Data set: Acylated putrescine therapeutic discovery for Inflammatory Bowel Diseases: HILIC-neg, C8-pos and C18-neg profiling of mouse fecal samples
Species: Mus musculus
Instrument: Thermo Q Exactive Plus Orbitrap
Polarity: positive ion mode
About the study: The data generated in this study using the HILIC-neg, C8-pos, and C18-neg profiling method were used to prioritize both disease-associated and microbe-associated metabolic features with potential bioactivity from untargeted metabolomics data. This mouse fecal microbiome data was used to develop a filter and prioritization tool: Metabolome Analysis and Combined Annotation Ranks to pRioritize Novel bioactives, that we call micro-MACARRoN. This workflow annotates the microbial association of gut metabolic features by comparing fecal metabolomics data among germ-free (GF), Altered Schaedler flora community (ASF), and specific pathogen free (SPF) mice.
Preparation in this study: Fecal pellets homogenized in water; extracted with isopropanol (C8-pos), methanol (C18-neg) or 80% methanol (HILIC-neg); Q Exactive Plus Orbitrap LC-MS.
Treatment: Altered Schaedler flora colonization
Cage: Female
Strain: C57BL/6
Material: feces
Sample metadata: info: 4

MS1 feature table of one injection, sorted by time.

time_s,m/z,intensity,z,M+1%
42,312.155,2.9e5,-,-
42,434.227,2.9e5,-,-
42,294.133,2.9e5,-,-
42,382.233,2.9e5,-,-
42,598.335,2.9e5,-,-
42,400.220,2.9e5,-,-
42,354.213,2.9e5,-,-
42,585.312,2.9e5,-,-
42,457.196,2.8e5,-,-
42,343.186,2.8e5,-,-
42,251.175,2.8e5,-,-
42,450.269,2.8e5,-,-
42,340.223,2.8e5,-,-
42,263.102,2.8e5,-,-
42,560.262,2.7e5,-,-
42,402.234,2.7e5,-,-
42,609.311,2.7e5,-,-
42,260.149,2.7e5,-,-
42,380.180,2.7e5,-,-
42,336.228,2.6e5,-,-
42,385.219,2.6e5,-,-
42,547.349,2.6e5,-,-
42,290.123,2.6e5,-,-
42,449.201,2.6e5,-,-
42,277.117,2.5e5,-,-
42,360.202,2.5e5,-,-
42,324.144,2.5e5,-,-
42,406.244,2.4e5,-,-
42,348.191,2.4e5,-,-
42,280.139,2.4e5,-,-
42,403.255,2.4e5,-,-
42,428.249,2.4e5,-,-
42,467.250,2.4e5,-,-
42,393.151,2.4e5,-,-
42,346.197,2.3e5,-,-
42,260.185,2.3e5,-,-
42,343.198,2.3e5,-,-
42,328.186,2.3e5,-,-
42,318.181,2.3e5,-,-
42,256.190,2.2e5,-,-
42,255.122,2.2e5,-,-
42,341.156,2.2e5,-,-
42,499.254,1.2e6,1,23
42,324.191,9.3e5,-,-
42,571.274,8.8e5,1,55
42,249.157,7.2e5,-,-
42,273.123,6.8e5,-,-
42,311.160,5.2e5,-,-
42,440.193,4.3e5,-,-
42,377.191,4.3e5,-,-
42,245.186,4.2e5,-,-
42,439.184,4.2e5,-,-
42,394.197,3.8e5,-,-
42,631.362,3.6e5,-,-
42,233.149,3.6e5,-,-
42,271.115,3.2e5,-,-
42,234.133,3.1e5,-,-
42,229.104,3.1e5,-,-
42,412.235,3.0e5,-,-
42,592.297,3.0e5,-,-
42,597.288,2.9e5,-,-
42,338.123,2.9e5,-,-
42,384.176,2.9e5,-,-
42,240.069,2.8e5,-,-
42,381.180,2.8e5,-,-
42,265.191,2.8e5,-,-
42,321.144,2.7e5,-,-
42,332.170,2.7e5,-,-
42,318.154,2.7e5,-,-
42,421.208,2.4e5,-,-
42,584.357,2.3e5,2,106
42,313.163,2.3e5,-,-
42,257.149,2.2e5,-,-
43,271.165,2.9e5,-,-
43,464.284,2.7e5,-,-
43,242.175,2.5e5,-,-
43,283.128,2.2e5,-,-
43,643.294,6.5e5,-,-
43,555.279,5.7e5,-,-
43,585.292,3.8e5,-,-
43,472.312,2.7e5,-,-
43,437.095,2.7e5,-,-
43,423.199,2.3e5,-,-
43,283.153,2.2e5,-,-
43,489.307,3.9e5,-,-
43,603.302,3.7e5,-,-
43,303.154,3.1e5,-,-
43,285.131,2.7e5,-,-
43,239.089,2.7e5,-,-
44,901.363,6.5e5,1,72
44,625.283,2.8e5,-,-
44,244.191,2.4e5,-,-
44,251.125,3.7e5,-,-
44,481.194,3.4e5,-,-
44,267.120,2.3e5,-,-
44,367.209,2.3e5,-,-
45,311.147,2.5e5,-,-
45,251.185,3.1e5,-,-
45,318.191,2.9e5,-,-
45,437.126,2.9e5,-,-
45,225.109,2.3e5,-,-
45,323.206,3.1e5,-,-
45,329.157,2.4e5,-,-
45,244.079,5.8e5,-,-
45,327.116,4.6e5,-,-
45,238.141,3.1e5,-,-
45,398.275,3.0e5,-,-
46,527.158,3.0e5,1,24
46,335.095,2.9e5,-,-
46,365.105,2.3e5,-,-
46,293.084,2.2e5,-,-
46,311.121,8.7e5,1,13
46,363.068,2.7e5,-,-
132,252.045,3.2e5,-,-
135,494.284,9.5e5,1,17
146,246.206,2.6e5,-,-
149,278.232,4.8e5,1,16
150,413.120,2.8e5,1,22
153,476.194,4.6e5,1,30
153,440.245,3.6e5,-,-
156,468.249,8.6e5,1,28
156,490.231,6.2e5,1,29
160,449.153,9.5e5,1,24
160,481.194,6.3e5,1,28
165,521.159,3.4e5,1,27
169,457.147,2.7e5,1,29
170,430.210,4.2e5,1,19
170,439.197,4.4e5,1,24
174,273.123,4.5e5,1,19
174,295.105,5.2e5,1,18
177,689.267,4.0e5,1,40
179,639.323,1.0e6,-,-
179,318.191,3.2e5,-,-
180,306.263,4.3e5,1,20
180,640.326,3.8e5,-,-
180,403.162,1.2e6,1,24
180,381.180,5.0e5,1,26
180,533.297,4.5e5,-,-
180,441.152,2.5e5,1,29
180,401.159,2.3e5,1,25
181,843.357,4.8e5,1,56
182,469.244,4.1e5,1,26
182,535.275,3.9e5,1,32
182,480.161,2.6e5,-,-
182,881.396,2.4e5,1,52
183,479.157,8.4e5,-,-
184,549.291,9.7e5,1,32
184,598.335,3.7e5,-,-
185,637.226,2.5e5,-,-
186,341.170,3.3e5,1,18
187,511.255,9.3e5,1,28
187,324.217,3.3e5,1,20
187,901.363,1.2e6,1,57
187,667.236,6.1e5,1,32
187,871.352,3.7e5,1,50
187,568.313,3.6e5,1,29
187,592.297,3.3e5,1,28
187,233.078,2.3e5,-,-
187,505.279,1.3e6,1,22
187,488.252,7.7e5,1,26
187,477.199,4.1e5,1,29
187,671.257,3.0e5,1,42
188,455.217,5.6e5,1,28
188,410.253,3.0e5,1,25
188,340.259,3.5e5,2,41
189,621.313,6.5e5,1,36
189,414.270,3.2e5,1,16
190,392.228,3.1e5,1,15
190,334.186,9.8e5,1,14
190,477.271,5.1e5,1,22
190,241.203,6.0e5,2,32
190,397.183,2.2e5,1,24
191,339.141,3.9e5,1,18
191,606.257,6.6e5,1,33
192,517.158,4.1e5,-,-
192,568.242,4.1e5,1,33
192,227.125,3.0e5,-,-
192,405.224,2.7e5,1,25
192,309.087,2.5e5,1,20
192,666.279,2.5e5,1,44
193,589.304,6.9e5,1,34
193,320.279,2.7e5,1,19
193,377.280,2.6e5,1,29
193,340.233,4.8e5,-,-
193,458.296,3.9e5,1,23
193,242.175,2.2e5,-,-
193,567.281,4.2e5,1,36
193,897.341,3.8e5,1,56
194,323.206,1.0e6,-,-
194,345.188,2.2e5,-,-
194,879.381,3.6e5,1,53
194,527.247,2.2e5,-,-
194,505.265,6.8e5,1,28
195,398.238,2.9e5,1,17
195,629.277,2.8e5,1,33
195,502.322,3.0e5,1,26
195,637.215,4.9e5,-,-
196,611.267,9.4e5,1,28
196,519.281,2.8e5,1,28
197,238.141,4.6e5,1,10
197,327.141,4.6e5,1,17
197,440.194,3.5e5,2,56
197,532.294,8.6e5,1,21
197,277.128,4.1e5,1,13
197,584.273,2.5e5,-,-
198,442.265,3.2e5,1,18
198,384.259,2.7e5,1,20
198,254.172,5.4e5,1,15
199,336.201,2.6e5,-,-
199,309.227,2.3e5,-,-
199,288.217,2.3e5,-,-
199,450.233,2.3e5,1,24
199,337.154,2.4e5,1,21
199,885.242,3.6e5,1,47
199,373.235,9.5e5,1,23
199,546.294,3.9e5,1,21
199,368.279,3.3e5,1,24
199,371.240,2.2e5,-,-
200,428.285,7.1e5,-,-
200,261.110,2.9e5,-,-
200,395.195,2.5e5,-,-
201,549.137,5.9e5,1,31
201,476.358,3.4e5,1,30
201,268.188,5.3e5,1,16
201,547.348,8.5e5,1,34
201,673.341,2.8e5,-,-
202,567.317,8.0e5,1,35
202,472.312,7.8e5,-,-
202,704.350,3.3e5,-,-
203,686.339,3.3e5,1,40
203,412.254,2.7e5,-,-
203,509.290,2.2e5,1,30
203,561.292,3.4e5,1,37
203,635.200,2.8e5,1,35
204,516.337,5.7e5,1,19
204,529.294,1.3e6,1,30
204,512.268,5.9e5,1,38
204,250.178,6.2e5,1,15
204,547.312,3.6e5,-,-
205,563.247,1.2e6,1,32
205,573.291,1.2e6,1,36
205,595.274,4.1e5,1,41
205,560.364,3.6e5,-,-
205,584.308,2.3e5,-,-
205,506.249,5.4e5,-,-
205,569.296,2.2e5,-,-
205,604.334,2.6e5,-,-
205,656.184,2.6e5,-,-
206,603.302,1.2e6,1,40
206,407.203,5.6e5,1,25
206,542.251,2.9e5,-,-
206,630.308,2.8e5,2,45
206,520.270,2.7e5,-,-
206,596.256,2.2e5,-,-
206,618.237,1.2e6,1,30
206,625.284,8.0e5,1,36
206,414.194,4.7e5,1,24
206,651.229,3.1e5,1,45
206,583.311,2.2e5,-,-
206,438.285,9.8e5,-,-
206,604.389,2.4e5,-,-
207,381.248,1.2e6,1,16
207,557.297,8.3e5,-,-
207,456.281,6.6e5,1,23
207,561.326,4.7e5,1,31
207,536.266,3.5e5,-,-
207,380.228,2.5e5,-,-
207,579.279,2.8e5,-,-
207,450.285,2.7e5,-,-
207,580.349,2.2e5,-,-
207,252.157,1.4e6,1,16
207,403.230,5.5e5,-,-
207,533.237,4.8e5,1,25
207,599.343,2.2e5,-,-
207,596.344,4.8e5,1,30
207,671.325,2.3e5,-,-
208,230.175,1.1e6,1,11
208,553.338,7.0e5,1,37
208,565.263,6.0e5,1,40
208,558.300,3.1e5,-,-
208,449.326,2.9e5,1,37
208,242.175,2.2e5,-,-
208,567.281,7.0e5,1,48
208,631.333,2.7e5,-,-
208,621.363,7.5e5,1,38
208,633.349,3.4e5,1,43
208,1004.598,3.3e5,1,67
208,378.227,2.9e5,-,-
208,601.286,2.8e5,-,-
208,1072.543,2.7e5,2,80
209,496.273,1.3e6,1,37
209,442.301,1.0e6,1,22
209,547.340,7.3e5,1,37
209,649.343,5.4e5,1,33
209,555.248,5.2e5,-,-
209,470.232,4.8e5,1,30
209,476.239,4.6e5,-,-
209,450.268,4.3e5,1,32
209,792.917,4.1e5,2,96
209,488.238,3.5e5,-,-
209,804.409,2.9e5,-,-
209,375.191,2.7e5,-,-
209,527.288,2.4e5,-,-
209,468.306,4.2e5,-,-
209,1029.574,3.2e5,1,60
209,436.269,3.2e5,-,-
209,544.285,2.7e5,-,-
209,795.926,2.6e5,2,99
209,814.899,2.4e5,2,89
209,1070.539,2.3e5,-,-
209,698.321,8.9e5,1,39
209,1075.554,5.8e5,1,64
209,410.220,5.4e5,-,-
209,571.275,4.8e5,1,22
209,507.260,3.5e5,-,-
209,277.216,3.4e5,-,-
209,784.936,3.3e5,2,99
209,574.352,3.2e5,-,-
209,782.959,2.9e5,-,-
209,472.149,2.6e5,-,-
209,362.232,2.3e5,-,-
209,537.271,6.5e5,-,-
209,427.201,5.1e5,-,-
209,696.304,3.3e5,1,48
209,432.241,2.5e5,-,-
209,1061.553,2.4e5,2,115
209,274.201,2.4e5,-,-
209,1011.563,2.2e5,-,-
210,428.209,9.5e5,1,19
210,402.203,3.7e5,-,-
210,520.313,2.9e5,-,-
210,806.917,2.8e5,2,95
210,426.194,2.5e5,-,-
210,337.237,2.2e5,-,-
210,460.243,6.6e5,1,32
210,803.908,2.6e5,-,-
210,486.327,1.2e6,1,24
210,554.775,3.5e5,-,-
210,496.302,3.1e5,-,-
210,281.174,2.9e5,-,-
210,804.909,2.4e5,-,-
210,436.254,2.3e5,-,-
210,484.241,5.1e5,1,29
210,577.263,4.1e5,1,33
210,765.333,3.2e5,1,42
211,557.254,2.6e5,2,70
211,589.321,4.0e5,-,-
211,1097.534,2.6e5,-,-
211,530.353,1.0e6,1,29
211,571.312,2.5e5,-,-
212,538.302,7.3e5,1,34
212,543.280,6.2e5,-,-
212,501.270,2.8e5,1,30
212,458.347,2.4e5,-,-
212,362.217,4.7e5,-,-
212,367.209,3.1e5,-,-
212,279.093,3.0e5,1,25
212,523.290,2.3e5,-,-
213,574.379,6.8e5,1,25
213,470.296,4.6e5,1,24
213,314.232,1.1e6,1,16
213,618.406,4.1e5,-,-
213,401.287,2.2e5,-,-
213,246.242,8.0e5,1,16
213,404.174,3.5e5,1,23
214,386.290,8.6e5,1,24
214,427.267,4.6e5,1,20
214,232.191,3.3e5,-,-
214,295.190,3.3e5,-,-
214,535.303,2.8e5,-,-
214,466.237,2.8e5,-,-
214,254.173,2.3e5,-,-
214,554.276,7.0e5,-,-
214,478.262,6.5e5,1,34
214,576.257,5.9e5,-,-
214,241.141,2.4e5,-,-
214,570.240,2.4e5,1,36
214,225.196,2.2e5,-,-
215,413.305,6.9e5,1,27
215,484.363,6.1e5,1,30
215,489.319,4.6e5,1,34
215,298.199,4.0e5,1,23
215,567.315,3.3e5,1,33
215,255.158,2.2e5,-,-
215,514.322,4.4e5,-,-
215,431.315,4.4e5,1,34
216,412.236,1.1e6,1,24
216,386.253,1.0e6,1,22
216,460.290,5.9e5,-,-
216,461.272,5.8e5,-,-
216,439.290,5.5e5,1,25
216,495.260,3.2e5,-,-
216,527.284,3.2e5,1,28
216,449.154,3.1e5,1,21
216,358.258,6.1e5,-,-
216,359.270,3.1e5,1,25
217,369.225,5.0e5,1,13
217,531.309,1.1e6,-,-
217,509.356,7.5e5,1,28
217,569.333,2.9e5,-,-
